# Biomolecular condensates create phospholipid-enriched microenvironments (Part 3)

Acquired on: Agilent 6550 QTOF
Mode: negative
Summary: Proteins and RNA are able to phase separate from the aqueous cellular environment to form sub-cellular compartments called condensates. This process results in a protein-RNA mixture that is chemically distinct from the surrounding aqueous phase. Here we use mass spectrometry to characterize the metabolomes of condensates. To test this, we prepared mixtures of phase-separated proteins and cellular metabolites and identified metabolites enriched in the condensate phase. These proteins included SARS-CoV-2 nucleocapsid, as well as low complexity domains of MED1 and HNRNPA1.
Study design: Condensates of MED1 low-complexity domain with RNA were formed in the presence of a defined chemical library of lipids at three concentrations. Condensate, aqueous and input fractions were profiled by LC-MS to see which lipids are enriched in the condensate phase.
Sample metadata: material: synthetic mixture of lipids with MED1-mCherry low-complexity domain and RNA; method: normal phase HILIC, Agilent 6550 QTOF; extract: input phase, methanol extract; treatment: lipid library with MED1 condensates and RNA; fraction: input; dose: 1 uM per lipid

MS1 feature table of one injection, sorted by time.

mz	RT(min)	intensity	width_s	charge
1094.929	0.21	3.4e3	26	-
1026.926	0.24	3.1e3	17	-
1044.932	0.31	2.9e3	14	-
823.994	0.46	3.1e3	11	-
1044.933	0.49	2.5e3	7	-
99.009	0.60	3.9e4	12	-
100.934	0.60	3.6e4	10	-
170.993	0.60	3.5e4	14	-
171.068	0.60	3.4e4	15	-
142.996	0.60	3.3e4	14	-
285.008	0.60	2.7e4	5	-
950.157	0.62	3.8e4	13	-
154.947	0.62	3.3e4	14	-
259.003	0.62	3.0e4	14	-
244.989	0.64	3.7e4	15	-
129.092	0.64	3.1e4	13	-
309.001	0.64	2.8e4	6	-
220.989	0.66	4.0e4	15	-
143.108	0.66	3.8e4	15	-
135.971	0.66	3.4e4	14	-
448.032	0.66	3.4e4	14	-
226.994	0.67	3.3e4	14	-
307.078	0.67	3.3e4	10	-
192.991	0.67	3.3e4	15	-
100.004	0.69	3.8e4	14	-
272.064	0.69	3.4e4	10	-
39.004	0.69	3.0e4	15	-
447.037	0.69	2.9e4	11	-
919.226	0.70	3.8e4	14	-
233.077	0.70	2.8e4	13	-
185.154	0.70	2.7e4	11	-
319.114	0.72	3.1e4	14	-
195.906	0.72	2.8e4	6	-
352.045	0.74	3.8e4	12	-
370.058	0.74	3.7e4	15	-
159.066	0.74	3.2e4	14	-
276.998	0.75	3.3e4	8	-
101.048	0.75	2.8e4	5	-
309.003	0.75	2.8e4	9	-
621.131	0.77	3.6e4	15	-
367.219	0.87	3.7e4	9	-
673.326	0.89	4.0e4	7	-
199.881	0.98	3.7e4	6	-
57.975	0.98	3.6e4	13	-
318.981	0.98	3.2e4	8	-
213.965	1.00	3.3e4	18	-
609.328	1.05	3.8e4	12	-
215.982	1.08	3.0e4	9	-
659.336	1.08	2.8e4	8	-
152.987	1.10	3.8e4	13	-
639.256	1.12	2.4e4	10	-
330.892	1.13	3.9e4	9	-
323.169	1.13	3.5e4	6	-
625.240	1.13	2.3e4	7	-
298.035	1.15	3.4e4	10	-
410.161	1.15	3.3e4	7	-
396.146	1.15	3.2e4	8	-
245.986	1.15	3.0e4	18	-
420.036	1.15	2.3e4	10	-
127.948	1.17	2.7e4	8	-
156.964	1.17	2.2e4	9	-
209.012	1.17	1.7e4	6	-
295.134	1.17	1.6e4	5	-
197.049	1.18	3.0e4	11	-
162.914	1.18	2.8e4	5	-
982.992	1.18	2.2e4	11	-
194.990	1.20	4.0e4	17	-
211.027	1.20	2.6e4	8	-
130.993	1.20	2.6e4	15	-
244.990	1.20	2.4e4	14	-
276.996	1.20	2.2e4	14	-
326.992	1.20	2.0e4	14	-
425.041	1.20	1.7e4	6	-
180.033	1.20	1.7e4	4	-
341.005	1.20	1.5e4	5	-
140.986	1.22	4.0e4	5	-
183.033	1.22	3.9e4	7	-
461.107	1.22	3.7e4	9	-
213.043	1.22	2.8e4	5	-
199.027	1.22	2.6e4	4	-
199.061	1.22	2.4e4	4	-
175.061	1.22	2.1e4	6	-
226.988	1.22	2.0e4	14	-
373.011	1.22	1.7e4	7	-
195.032	1.22	1.6e4	4	-
197.010	1.22	1.5e4	4	-
423.012	1.22	1.2e4	4	-
282.040	1.23	4.0e4	11	-
155.071	1.23	4.0e4	5	-
433.072	1.23	3.2e4	5	-
136.993	1.23	3.1e4	4	-
340.045	1.23	2.7e4	8	-
492.091	1.23	2.6e4	4	-
447.091	1.23	2.5e4	5	-
215.022	1.23	2.5e4	5	-
206.012	1.23	2.3e4	30	-
475.122	1.23	2.3e4	5	-
239.058	1.23	1.6e4	5	-
267.014	1.23	1.4e4	4	-
343.006	1.23	1.4e4	4	-
